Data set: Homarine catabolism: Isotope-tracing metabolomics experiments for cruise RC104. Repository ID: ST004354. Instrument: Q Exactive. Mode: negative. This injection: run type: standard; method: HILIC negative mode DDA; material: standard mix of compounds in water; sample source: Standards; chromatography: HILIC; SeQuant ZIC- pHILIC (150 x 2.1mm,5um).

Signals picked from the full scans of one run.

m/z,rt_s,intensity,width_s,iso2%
159.0303,1007,1.8e4,15,-
147.0302,1007,1.8e4,18,-
146.0543,1007,1.7e4,30,-
135.0189,1007,1.5e4,31,-
233.9060,1007,1.5e4,9,-
61.0204,1007,1.2e4,16,-
228.0885,1010,1.8e4,50,-
144.0557,1011,5.2e4,17,-
65.9972,1011,4.8e4,20,-
187.0618,1011,4.3e4,16,-
172.0620,1011,4.3e4,16,-
191.0566,1011,3.0e4,6,-
158.0461,1011,2.9e4,13,-
160.0619,1011,2.8e4,17,-
185.0825,1011,2.6e4,11,-
200.0935,1011,2.4e4,17,-
162.0776,1011,2.2e4,36,-
174.0776,1011,2.2e4,12,-
183.0669,1011,2.1e4,54,-
176.0457,1011,2.1e4,12,-
203.0931,1011,1.9e4,47,-
115.0289,1011,1.7e4,16,-
125.0708,1011,1.6e4,25,-
172.9162,1011,1.5e4,41,-
200.0570,1011,1.5e4,13,-
148.0619,1011,1.4e4,14,-
177.0409,1011,1.4e4,29,-
212.9624,1011,1.3e4,15,-
94.0397,1011,1.3e4,29,-
172.0507,1011,1.2e4,13,-
141.0003,1012,6.8e4,115,-
101.0231,1012,5.1e4,180,-
211.2804,1012,5.0e4,19,-
212.8729,1012,4.6e4,20,-
211.9131,1012,1.4e4,18,-
135.9815,1012,1.2e4,31,-
121.0283,1015,2.8e4,14,-
61.0255,1015,1.8e4,51,-
157.0109,1015,1.6e4,12,-
214.9332,1016,4.3e4,119,-
232.9557,1016,1.7e4,9,-
282.8979,1016,1.3e4,13,-
135.0347,1016,1.2e4,16,-
123.9009,1016,1.1e4,58,-
199.9564,1017,1.4e4,26,-
114.9851,1019,2.0e4,39,-
274.9093,1019,1.4e4,6,-
103.0388,1019,1.4e4,15,-
92.9743,1019,1.2e4,50,-
286.8883,1020,2.0e4,16,-
234.9324,1020,1.6e4,15,-
171.0191,1020,1.1e4,11,-
212.1309,1021,3.7e4,84,-
215.0823,1021,1.6e4,44,-
63.9913,1021,1.6e4,22,-
241.9231,1021,1.6e4,8,-
181.9580,1023,1.2e4,11,-
216.0756,1023,1.1e4,33,-
211.2806,1024,4.2e4,9,-
61.0257,1024,2.3e4,9,-
211.9114,1024,2.2e4,51,-
158.0350,1024,1.2e4,23,-
98.9478,1025,2.0e4,79,-
88.0027,1025,1.6e4,29,-
149.0540,1025,1.5e4,7,-
122.0712,1025,1.3e4,76,-
174.0777,1025,1.3e4,14,-
204.0883,1025,1.2e4,18,-
275.4093,1025,1.1e4,15,-
194.9604,1025,1.1e4,7,-
61.0169,1027,6.3e4,8,-
90.0085,1027,4.8e4,9,-
116.0242,1027,4.0e4,10,-
143.0352,1027,1.5e4,38,-
212.3613,1027,1.2e4,12,-
80.9155,1027,1.2e4,18,-
121.0283,1028,3.1e4,8,-
221.1541,1029,1.6e4,27,-
107.0367,1029,1.5e4,19,-
212.0173,1030,4.0e4,30,-
61.1152,1030,2.2e4,10,-
225.0888,1030,1.5e4,41,-
125.0708,1030,1.3e4,32,-
282.9029,1030,1.2e4,13,-
190.9513,1030,1.1e4,12,-
257.9473,1030,1.1e4,10,-
262.9133,1032,1.7e4,13,-
92.9661,1032,1.5e4,39,-
356.8939,1032,1.2e4,26,-
236.9143,1033,1.8e4,18,-
241.8950,1033,1.5e4,18,-
157.0106,1033,1.2e4,15,-
117.0909,1033,1.2e4,87,-
61.0360,1034,3.1e4,22,-
232.9238,1034,1.6e4,47,-
262.9075,1034,1.4e4,16,-
162.0776,1034,1.2e4,38,-
94.0034,1036,2.1e4,18,-
182.9548,1036,1.5e4,50,-
266.9441,1036,1.4e4,29,-
137.0539,1036,1.2e4,10,-
253.9023,1037,2.6e4,27,-
171.1382,1037,1.7e4,19,-
274.9092,1037,1.6e4,16,-
254.9187,1037,1.3e4,21,-
212.1326,1038,3.1e4,8,-
148.1121,1040,4.3e4,256,-
61.0030,1040,1.5e4,7,-
61.0256,1040,1.2e4,9,-
208.9406,1041,3.4e4,124,-
121.0282,1042,2.8e4,14,-
61.9980,1042,2.6e4,92,-
203.9284,1042,2.4e4,9,-
212.9623,1042,1.5e4,32,-
61.0204,1042,1.4e4,32,-
256.9109,1042,1.3e4,24,-
194.9605,1042,1.2e4,16,-
93.0445,1042,1.1e4,23,-
61.0023,1042,1.1e4,35,-
61.0169,1043,6.1e4,13,-
176.0457,1043,1.5e4,10,-
93.0000,1043,1.2e4,16,-
159.0666,1045,5.8e4,6,-
111.0550,1045,5.6e4,7,-
212.2372,1045,2.2e4,33,-
283.8798,1045,1.9e4,18,-
230.1043,1045,1.7e4,9,-
79.0289,1045,1.3e4,17,-
180.0770,1045,1.3e4,42,-
257.9472,1045,1.3e4,13,-
135.0665,1045,1.3e4,8,-
203.0570,1045,1.1e4,11,-
211.0666,1046,1.6e4,29,-
244.9030,1046,1.5e4,22,-
141.0659,1046,1.4e4,52,-
332.9034,1046,1.3e4,48,-
187.9299,1046,1.3e4,10,-
61.0255,1049,1.9e4,23,-
252.9427,1049,1.1e4,15,-
204.0882,1050,2.5e4,10,-
270.9408,1050,1.3e4,18,-
258.9440,1050,1.3e4,11,-
96.9836,1050,1.2e4,9,-
199.9375,1050,1.1e4,9,-
224.9182,1051,1.3e4,6,-
252.9552,1051,1.1e4,14,-
133.9840,1053,7.0e4,329,-
183.0669,1053,2.5e4,13,-
122.0235,1053,1.5e4,20,-
256.9110,1053,1.3e4,7,-
107.0602,1053,1.1e4,10,-
274.9094,1053,1.1e4,23,-
210.0778,1053,1.5e4,24,-
273.9250,1055,1.7e4,89,-
295.8991,1055,1.2e4,16,-
228.0885,1056,2.0e4,38,-
196.0622,1056,1.6e4,8,-
200.0570,1056,1.5e4,16,-
205.0727,1056,1.4e4,16,-
153.0296,1056,1.2e4,15,-
190.0615,1056,1.1e4,7,-
93.0081,1058,7.0e4,7,-
90.0085,1058,6.6e4,5,-
99.0187,1058,6.4e4,56,-
162.0663,1058,6.2e4,14,-
119.0238,1058,4.7e4,7,-
146.0713,1058,4.5e4,9,-
160.0507,1058,4.5e4,13,-
116.0242,1058,4.4e4,10,-
187.0618,1058,4.3e4,5,-
216.0885,1058,3.2e4,8,-
135.0552,1058,3.1e4,8,-
100.0391,1058,3.1e4,48,-
140.0455,1058,3.0e4,44,-
120.0191,1058,2.8e4,14,-
165.0773,1058,2.6e4,17,-
191.0567,1058,2.6e4,16,-
193.0724,1058,2.6e4,7,-
115.0290,1058,2.3e4,5,-
176.0458,1058,2.3e4,4,-
164.0820,1058,2.1e4,8,-
177.0410,1058,2.0e4,18,-
226.0729,1058,1.9e4,14,-
154.0612,1058,1.7e4,79,-
155.0452,1058,1.6e4,13,-
149.0540,1058,1.6e4,16,-
76.0027,1058,1.6e4,7,-
230.1043,1058,1.5e4,12,-
146.0543,1058,1.5e4,48,-
147.0302,1058,1.5e4,65,-
211.0619,1058,1.3e4,26,-
158.0350,1058,1.2e4,9,-
240.9369,1058,1.2e4,24,-
221.1541,1058,1.2e4,34,-
150.9371,1058,1.1e4,11,-
164.0568,1059,1.1e4,9,-
85.0394,1059,1.1e4,37,-
168.0405,1059,1.1e4,14,-
121.0283,1060,3.2e4,22,-
61.0017,1060,2.5e4,15,-
165.0185,1060,1.2e4,17,-
258.9440,1063,1.6e4,9,-
189.9544,1063,1.4e4,14,-
234.9325,1063,1.3e4,24,-
212.0176,1064,3.5e4,22,-
211.9171,1064,1.7e4,45,-
125.0709,1064,1.2e4,19,-
157.0103,1065,1.4e4,8,-
137.0539,1065,1.2e4,26,-
199.1697,1065,1.2e4,40,-
204.0883,1067,1.7e4,15,-
220.9160,1067,1.5e4,13,-
244.9032,1068,1.5e4,20,-
224.9182,1068,1.4e4,9,-
99.0551,1068,1.1e4,49,-
123.9009,1069,1.3e4,31,-
262.9012,1069,1.3e4,14,-
234.9325,1071,2.0e4,6,-
211.2802,1072,4.2e4,7,-
61.0144,1072,2.6e4,10,-
226.9512,1072,1.8e4,69,-
61.0257,1072,1.7e4,18,-
241.9071,1072,1.2e4,17,-
286.8885,1073,1.7e4,8,-
176.0821,1073,1.3e4,52,-
133.0396,1075,3.7e4,29,-
211.0620,1075,1.6e4,18,-
149.0346,1075,1.5e4,22,-
194.9605,1075,1.4e4,19,-
236.9144,1075,1.3e4,30,-
239.9492,1075,1.3e4,23,-
181.9581,1075,1.2e4,42,-
283.8922,1075,1.1e4,26,-
211.2803,1076,4.1e4,8,-
121.0283,1076,3.0e4,11,-
346.8773,1076,1.8e4,30,-
61.0019,1076,1.2e4,10,-
295.8870,1076,1.2e4,22,-
117.9275,1076,1.2e4,13,-
174.0776,1078,1.7e4,32,-
128.0341,1078,1.5e4,72,-
232.9238,1078,1.3e4,29,-
97.0030,1078,1.1e4,17,-
169.0511,1078,1.1e4,37,-
256.9109,1079,1.6e4,38,-
176.0457,1079,1.5e4,16,-
61.0364,1079,1.4e4,23,-
240.9370,1080,1.5e4,18,-
99.0551,1081,1.4e4,30,-
211.0667,1081,1.2e4,6,-
90.9323,1081,1.2e4,46,-
192.9628,1082,3.5e4,79,-
284.2676,1082,1.5e4,53,-
154.9589,1084,4.9e4,369,-
117.0446,1084,1.7e4,27,-
212.1233,1084,1.6e4,40,-
205.0727,1084,1.6e4,12,-
258.9440,1084,1.6e4,17,-
188.9386,1084,1.3e4,10,-
61.0361,1085,3.1e4,18,-
61.0257,1085,1.7e4,14,-
115.0137,1085,1.6e4,60,-
252.9426,1085,1.2e4,14,-
94.0034,1086,3.1e4,13,-
76.0027,1086,2.0e4,52,-
176.0570,1086,1.6e4,22,-
159.0303,1086,1.3e4,16,-
298.9033,1086,1.2e4,15,-
200.9531,1086,1.1e4,14,-
274.9091,1088,1.3e4,17,-
224.9182,1088,1.2e4,26,-
121.0283,1090,2.7e4,7,-
212.1319,1092,3.3e4,39,-
177.0410,1092,1.3e4,9,-
257.9472,1092,1.2e4,11,-
228.9277,1092,1.1e4,14,-
211.2805,1094,4.5e4,10,-
212.8729,1094,4.4e4,18,-
252.9552,1094,1.2e4,32,-
112.0504,1095,1.2e4,18,-
107.9329,1095,1.1e4,28,-
61.0255,1097,1.5e4,14,-
245.9135,1098,1.8e4,25,-
239.9491,1098,1.1e4,8,-
155.9994,1099,1.4e4,10,-
158.0713,1101,1.8e4,18,-
167.0565,1101,1.7e4,31,-
125.0708,1101,1.6e4,27,-
119.0477,1101,1.4e4,13,-
84.0442,1101,1.3e4,24,-
182.9548,1101,1.3e4,33,-
228.9397,1101,1.3e4,14,-
207.0884,1101,1.3e4,24,-
76.9812,1101,1.2e4,20,-
164.0649,1101,1.2e4,12,-
112.0028,1101,1.1e4,9,-
121.0283,1103,3.2e4,12,-
193.9636,1103,1.5e4,96,-
212.0258,1103,1.4e4,13,-
212.0375,1103,1.3e4,13,-
212.0175,1104,3.9e4,47,-
61.9981,1104,2.8e4,26,-
147.0553,1104,2.0e4,27,-
199.0620,1104,1.7e4,15,-
332.9035,1104,1.2e4,28,-
155.0453,1104,1.2e4,18,-
94.0398,1106,2.1e4,21,-
203.0931,1106,1.7e4,75,-
196.0622,1106,1.5e4,40,-
96.0442,1106,1.5e4,25,-
194.9605,1106,1.5e4,43,-
217.0725,1106,1.2e4,14,-
136.9390,1106,1.1e4,18,-
92.9743,1106,1.1e4,41,-
212.2370,1107,2.7e4,7,-
115.0290,1107,2.1e4,9,-
176.0821,1107,1.6e4,23,-
280.9004,1107,1.2e4,9,-
123.9009,1108,1.7e4,14,-
244.9033,1108,1.2e4,6,-
211.2805,1109,3.9e4,9,-
265.9101,1109,1.8e4,25,-
283.8922,1109,1.3e4,6,-
212.1323,1111,3.3e4,19,-
165.0773,1111,2.8e4,12,-
107.0368,1111,2.7e4,24,-
232.0836,1111,1.7e4,17,-
212.1232,1111,1.4e4,31,-
230.1043,1111,1.3e4,25,-
98.9656,1111,1.2e4,67,-
229.0841,1111,1.1e4,11,-
116.0242,1112,4.4e4,24,-
142.0400,1112,2.1e4,23,-
273.9250,1112,1.5e4,21,-
97.0030,1112,1.4e4,42,-
172.0508,1112,1.3e4,12,-
276.9457,1112,1.3e4,45,-
322.9183,1112,1.1e4,14,-
108.0384,1113,2.3e4,9,-
84.0271,1113,2.2e4,13,-
174.0777,1113,1.9e4,14,-
117.0446,1113,1.7e4,57,-
188.0934,1113,1.7e4,13,-
169.0511,1113,1.4e4,37,-
79.0289,1113,1.4e4,32,-
123.0301,1113,1.4e4,28,-
93.0275,1113,1.3e4,12,-
157.0107,1113,1.3e4,21,-
168.0770,1113,1.2e4,8,-
92.9661,1115,1.8e4,22,-
141.0003,1116,6.8e4,50,-
199.1697,1116,1.7e4,60,-
211.9170,1116,1.6e4,21,-
148.0618,1116,1.4e4,23,-
237.1240,1116,1.4e4,28,-
112.9980,1116,1.3e4,12,-
176.0570,1116,1.2e4,17,-
122.0236,1118,1.4e4,58,-
243.0997,1118,1.3e4,37,-
190.9513,1118,1.2e4,38,-
137.0709,1118,1.2e4,34,-
315.8830,1119,1.7e4,12,-
262.9015,1119,1.6e4,13,-
252.9427,1119,1.3e4,10,-
194.9639,1119,1.2e4,19,-
214.9331,1120,4.0e4,17,-
61.0033,1120,1.4e4,38,-
121.0283,1121,3.5e4,14,-
252.9552,1121,1.7e4,8,-
221.1540,1121,1.3e4,24,-
241.9070,1121,1.2e4,9,-
238.9483,1123,4.6e4,247,-
224.9183,1123,1.5e4,17,-
135.0383,1123,1.1e4,11,-
152.0820,1123,1.1e4,12,-
211.2806,1125,4.4e4,8,-
240.9369,1125,1.5e4,51,-
286.8883,1125,1.4e4,24,-
245.9135,1126,2.1e4,28,-
283.8797,1126,1.3e4,33,-
332.9034,1126,1.3e4,42,-
346.8774,1126,1.2e4,17,-
63.9913,1126,1.1e4,9,-
155.0452,1129,1.9e4,10,-
98.9656,1129,1.2e4,23,-
295.8993,1131,1.6e4,12,-
212.1230,1132,1.5e4,61,-
61.0021,1133,1.6e4,81,-
166.9565,1135,2.0e4,19,-
106.9424,1135,1.6e4,40,-
121.0283,1136,2.9e4,14,-
292.9233,1136,1.7e4,86,-
228.9276,1136,1.3e4,93,-
129.0546,1138,1.7e4,89,-
200.9566,1138,1.6e4,116,-
181.9581,1138,1.2e4,29,-
211.9126,1139,2.2e4,6,-
72.0078,1139,1.6e4,44,-
241.9229,1139,1.3e4,8,-
96.0554,1140,5.6e4,23,-
